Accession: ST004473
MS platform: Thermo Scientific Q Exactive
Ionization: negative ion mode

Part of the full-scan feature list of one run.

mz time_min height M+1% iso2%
209.949 7.22 5.5e5 14 14
126.905 7.24 4.7e5 - -
118.041 7.27 7.6e5 - -
183.060 7.31 6.8e5 - -
157.123 7.31 5.4e5 - -
179.038 7.31 4.7e5 9 -
279.039 7.34 6.3e5 10 29
143.108 7.34 5.1e5 - -
136.052 7.34 5.0e5 - -
112.052 7.34 4.8e5 - -
103.040 7.77 4.8e6 4 1
99.006 8.16 5.4e5 - -
218.001 8.26 5.1e5 9 -
218.103 8.31 4.3e7 10 1
281.099 8.31 2.8e6 9 1
437.214 8.31 1.7e6 17 -
254.080 8.31 9.3e5 9 30
146.082 8.31 8.3e5 6 -
300.107 8.31 6.0e5 11 -
88.040 8.31 4.7e5 - -
144.103 8.33 5.1e5 6 -
83.025 8.62 5.6e5 5 -
164.138 8.64 1.4e6 17 -
146.966 8.64 1.3e6 - -
285.086 8.64 4.6e5 16 -
203.083 8.67 2.2e7 12 1
190.037 8.67 1.5e6 7 -
116.051 8.67 1.4e6 8 -
164.072 8.69 2.0e8 10 -
147.045 8.69 8.6e6 10 -
165.069 8.69 7.7e5 12 10
246.075 8.71 2.7e6 10 -
351.133 8.71 7.9e5 20 -
204.064 8.71 5.8e5 9 -
132.868 8.71 5.7e5 - -
260.060 8.71 4.5e5 14 -
164.005 8.74 2.6e6 10 2
123.902 8.74 9.5e5 - -
340.034 8.74 6.7e5 13 34
117.019 8.76 4.8e5 - -
164.139 8.83 1.3e6 - -
75.008 8.83 8.4e5 3 -
142.020 8.83 5.7e5 - -
201.026 8.85 1.2e6 - -
83.025 8.90 5.6e5 - -
141.017 8.93 1.2e7 - -
156.991 8.93 4.9e5 - -
226.075 9.07 7.2e5 - -
130.135 9.09 6.9e6 6 -
165.075 9.09 1.6e6 - -
131.042 9.09 5.0e5 - -
288.077 9.09 4.3e5 18 -
131.084 9.12 1.9e6 6 -
261.182 9.12 8.2e5 12 -
130.087 9.14 5.0e8 7 -
212.090 9.14 4.3e6 8 -
283.164 9.14 1.7e6 15 -
226.075 9.14 8.0e5 8 2
170.080 9.14 7.4e5 - -
306.050 9.14 6.2e5 11 42
377.123 9.14 4.8e5 15 43
131.139 9.16 4.8e5 - -
75.009 9.23 6.4e5 - -
112.052 9.28 4.5e5 - -
126.905 9.32 4.5e5 - -
99.006 9.42 6.5e5 - -
130.041 9.54 2.8e6 9 -
128.036 9.61 2.1e6 6 -
283.164 9.61 1.4e6 15 -
261.182 9.61 5.7e5 15 -
112.052 9.61 4.9e5 - -
169.098 9.61 4.4e5 - -
130.087 9.63 4.8e8 7 -
212.090 9.63 3.8e6 8 -
119.017 9.63 1.9e6 - -
131.084 9.63 1.6e6 7 -
170.080 9.63 5.9e5 8 -
226.075 9.65 7.7e5 - -
306.050 9.65 5.1e5 15 34
230.047 9.91 8.2e5 - -
148.044 9.94 1.9e7 0 5
149.047 9.94 1.0e6 8 5
217.003 10.08 3.0e6 6 -
130.040 10.10 6.2e5 - -
201.026 10.13 1.4e6 12 13
174.992 10.15 8.0e5 4 -
298.161 10.20 2.6e6 5 -
196.062 10.22 3.3e6 10 1
199.969 10.22 2.0e6 4 9
99.006 10.25 9.8e5 3 -
316.117 10.25 6.9e5 - -
187.098 10.25 4.8e5 7 -
149.047 10.25 4.7e5 - -
116.929 10.27 1.9e6 - -
165.019 10.27 1.8e6 9 -
194.906 10.27 8.2e5 - -
265.083 10.29 1.6e6 13 -
284.145 10.29 7.0e5 6 -
149.047 10.29 4.4e5 - -
146.966 10.44 1.3e6 - -
